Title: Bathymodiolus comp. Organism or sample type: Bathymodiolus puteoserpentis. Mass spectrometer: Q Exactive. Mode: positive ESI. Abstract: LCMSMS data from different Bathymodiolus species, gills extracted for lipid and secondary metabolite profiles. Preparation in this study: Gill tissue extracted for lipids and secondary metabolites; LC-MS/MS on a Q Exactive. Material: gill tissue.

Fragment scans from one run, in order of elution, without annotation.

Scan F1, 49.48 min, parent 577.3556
64.0222 2%; 81.0700 2%; 90.9764 7%; 91.0575 3%; 201.0864 2%; 272.8727 6%; 279.2058 2%; 302.8636 2%; 313.1847 3%; 313.2192 3%;
355.0666 2%; 444.7075 1%; 497.2771 7%; 505.3308 3%; 577.3528 100%

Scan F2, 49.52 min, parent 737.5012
59.0496 1%; 73.0314 2%; 80.0404 1%; 90.9773 9%; 107.9097 1%; 225.0556 1%; 370.3021 2%; 378.1061 2%; 434.9016 2%; 468.5048 2%;
737.5100 100%

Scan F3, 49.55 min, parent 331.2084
98.9846 15%; 240.8661 4%; 258.8771 23%; 268.2633 14%; 269.2667 84%; 270.2697 11%; 284.8561 8%; 302.8668 27%; 331.2088 100%

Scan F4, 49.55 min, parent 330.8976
98.9845 16%; 258.8771 18%; 268.2633 15%; 269.2667 100%; 270.2699 9%; 284.8560 6%; 302.8669 23%

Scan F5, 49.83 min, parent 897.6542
109.1016 5%; 179.1038 10%; 213.0877 5%; 298.1538 12%; 449.3027 24%; 450.3055 9%; 451.3176 55%; 452.3212 21%; 453.3336 100%; 454.3376 11%;
467.3104 27%; 468.3173 8%; 469.3279 12%

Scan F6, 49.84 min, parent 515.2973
59.0500 20%; 150.0653 21%; 179.0680 34%; 179.1041 28%; 195.0987 18%; 262.2529 57%; 311.1977 25%; 325.1774 37%; 353.2085 29%; 354.2127 47%;
355.2228 42%; 369.2047 42%; 371.2194 43%; 465.3026 28%; 467.3152 19%; 481.2914 100%; 482.2907 19%; 497.2910 30%

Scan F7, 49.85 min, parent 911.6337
179.1043 41%; 213.0888 16%; 298.1536 51%; 324.2063 5%; 435.2834 5%; 449.3029 100%; 450.3086 16%; 451.3185 35%; 453.3328 9%; 465.2984 44%;
466.3029 10%; 467.3089 90%; 468.3171 11%; 483.3030 16%

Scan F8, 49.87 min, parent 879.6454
95.0859 5%; 109.1014 5%; 213.0888 6%; 298.1541 11%; 435.3249 30%; 449.3022 54%; 450.3071 16%; 451.3181 100%; 452.3203 13%; 453.3339 14%;
467.3064 36%; 468.3169 5%; 499.3101 4%; 517.3208 11%; 583.2617 5%

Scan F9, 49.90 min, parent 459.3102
69.0705 97%; 81.0705 54%; 85.0653 92%; 93.0705 46%; 95.0860 67%; 99.0445 67%; 107.0858 75%; 109.1016 100%; 111.0807 69%; 119.0857 29%;
121.1014 45%; 123.1172 36%; 133.1013 42%; 149.1327 33%; 161.0961 37%; 359.1677 28%; 423.2896 35%; 441.3015 67%

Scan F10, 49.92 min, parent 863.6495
435.3238 23%; 436.3264 4%; 449.3039 5%; 451.3181 100%; 452.3222 12%

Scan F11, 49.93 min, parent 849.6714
59.0499 5%; 90.9769 14%; 95.0859 6%; 184.0745 4%; 435.3239 100%; 436.3267 48%; 437.3388 44%; 438.3436 6%; 451.3159 5%; 453.3324 5%;
723.6049 5%; 746.5032 4%; 849.6666 16%

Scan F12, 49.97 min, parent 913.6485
179.1041 86%; 213.0888 20%; 298.1530 47%; 299.1585 16%; 449.3026 85%; 450.3070 52%; 451.3175 88%; 452.3221 25%; 453.3342 100%; 465.2982 29%;
466.3019 15%; 467.3090 98%; 468.3141 48%; 469.3280 74%; 483.3033 32%; 578.2947 24%; 578.7928 27%; 579.2916 15%

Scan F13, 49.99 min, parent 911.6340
179.1040 39%; 213.0888 15%; 298.1532 47%; 435.2818 5%; 449.3024 100%; 450.3058 20%; 451.3187 28%; 465.2974 42%; 466.3024 16%; 467.3088 92%;
468.3148 15%; 483.3081 12%; 576.7952 7%; 577.7933 7%; 911.6272 17%

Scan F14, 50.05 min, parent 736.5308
57.0707 1%; 59.0500 2%; 80.9487 1%; 90.9771 4%; 184.0734 23%; 401.8385 1%; 404.9057 1%; 449.3081 1%; 453.3303 1%; 574.4821 1%;
736.5335 100%

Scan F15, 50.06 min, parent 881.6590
90.9771 6%; 95.0862 4%; 109.1014 5%; 121.1008 5%; 298.1542 6%; 435.3237 16%; 449.3026 5%; 450.3073 7%; 451.3168 43%; 452.3220 27%;
453.3343 100%; 454.3368 12%; 467.3159 14%; 468.3148 5%; 469.3279 7%; 499.3058 5%; 517.3219 20%; 518.3253 4%

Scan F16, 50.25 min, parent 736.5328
67.0209 12%; 80.9485 2%; 90.9772 6%; 180.9321 2%; 184.0734 11%; 426.3710 2%; 460.0049 2%; 570.4767 2%; 736.5341 100%

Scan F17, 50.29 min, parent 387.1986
57.0707 5%; 59.0499 6%; 59.0612 5%; 60.0816 7%; 69.0706 7%; 90.9771 6%; 149.0232 25%; 191.0312 6%; 212.9526 19%; 230.9633 5%;
247.0940 18%; 256.9418 21%; 263.0890 15%; 274.9528 100%; 278.1126 5%; 287.1464 77%; 321.1416 6%; 387.1969 46%

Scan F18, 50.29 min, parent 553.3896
57.0706 4%; 90.9772 24%; 101.0610 4%; 111.1173 4%; 218.9399 8%; 247.9661 5%; 302.8649 6%; 313.1807 100%; 366.7793 7%; 410.1260 4%;
491.1914 6%; 493.2092 5%; 553.3829 7%

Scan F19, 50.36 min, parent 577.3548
81.0705 2%; 90.9768 7%; 91.0578 2%; 272.8727 8%; 276.8705 2%; 290.2441 3%; 302.8660 3%; 342.6866 2%; 350.9853 2%; 362.7818 2%;
362.9225 2%; 398.2139 2%; 429.2824 3%; 497.2764 10%; 505.3360 2%; 577.3536 100%

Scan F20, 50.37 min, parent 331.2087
98.9846 15%; 240.8664 4%; 258.8772 22%; 268.2635 12%; 269.2668 87%; 270.2699 13%; 284.8560 7%; 302.8669 27%; 331.2089 100%

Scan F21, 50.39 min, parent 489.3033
90.9768 2%; 270.8759 2%; 272.8725 1%; 334.8042 2%; 336.8032 5%; 338.7996 2%; 340.7976 2%; 352.7956 1%; 362.7809 4%; 364.7790 2%;
365.1999 1%; 366.7768 2%; 373.1405 1%; 409.2289 4%; 410.2306 1%; 453.3714 5%; 454.3760 1%; 489.3005 100%

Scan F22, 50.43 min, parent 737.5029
59.0498 4%; 90.9771 8%; 95.9628 1%; 135.9108 1%; 138.0367 2%; 184.0739 8%; 200.9219 2%; 510.0828 2%; 737.5063 100%

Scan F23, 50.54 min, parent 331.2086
98.9846 17%; 240.8663 4%; 258.8770 21%; 268.2633 12%; 269.2667 81%; 270.2697 11%; 284.8564 7%; 302.8668 27%; 331.2088 100%

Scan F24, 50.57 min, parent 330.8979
98.9846 17%; 258.8770 18%; 268.2633 15%; 269.2667 100%; 270.2698 9%; 284.8557 6%; 302.8668 22%

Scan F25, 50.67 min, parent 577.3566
67.0331 14%; 90.9773 7%; 91.0582 2%; 96.9976 2%; 139.0153 2%; 272.8748 4%; 338.2046 2%; 362.7795 2%; 364.7806 2%; 487.3230 3%;
497.2817 9%; 577.3517 100%

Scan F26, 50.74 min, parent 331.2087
98.9846 18%; 240.8667 3%; 258.8771 22%; 268.2635 13%; 269.2668 82%; 270.2697 12%; 284.8558 6%; 302.8671 25%; 331.2089 100%

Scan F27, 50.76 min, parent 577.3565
59.0497 2%; 67.0336 15%; 90.9768 4%; 91.0578 3%; 272.8742 2%; 364.3906 2%; 497.2803 3%; 577.3539 100%

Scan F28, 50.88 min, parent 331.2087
98.9846 15%; 240.8666 4%; 258.8772 22%; 268.2635 12%; 269.2668 88%; 270.2700 12%; 284.8561 7%; 302.8669 25%; 331.2089 100%

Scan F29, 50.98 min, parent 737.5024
59.0498 3%; 80.9485 2%; 86.8935 2%; 90.9771 7%; 139.0109 2%; 179.9633 2%; 184.0733 6%; 238.2260 2%; 271.1380 2%; 312.1661 3%;
456.1064 8%; 474.1126 3%; 592.9694 2%; 634.3096 2%; 652.3252 9%; 662.3110 4%; 695.2530 2%; 737.5040 100%

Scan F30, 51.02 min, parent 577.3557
66.9017 17%; 90.9767 3%; 102.9132 2%; 138.0105 2%; 157.0773 2%; 272.8733 4%; 285.0061 2%; 340.1913 6%; 377.2509 2%; 383.1803 2%;
410.2300 2%; 437.4466 2%; 487.3215 2%; 497.2771 8%; 505.3266 8%; 577.3520 100%
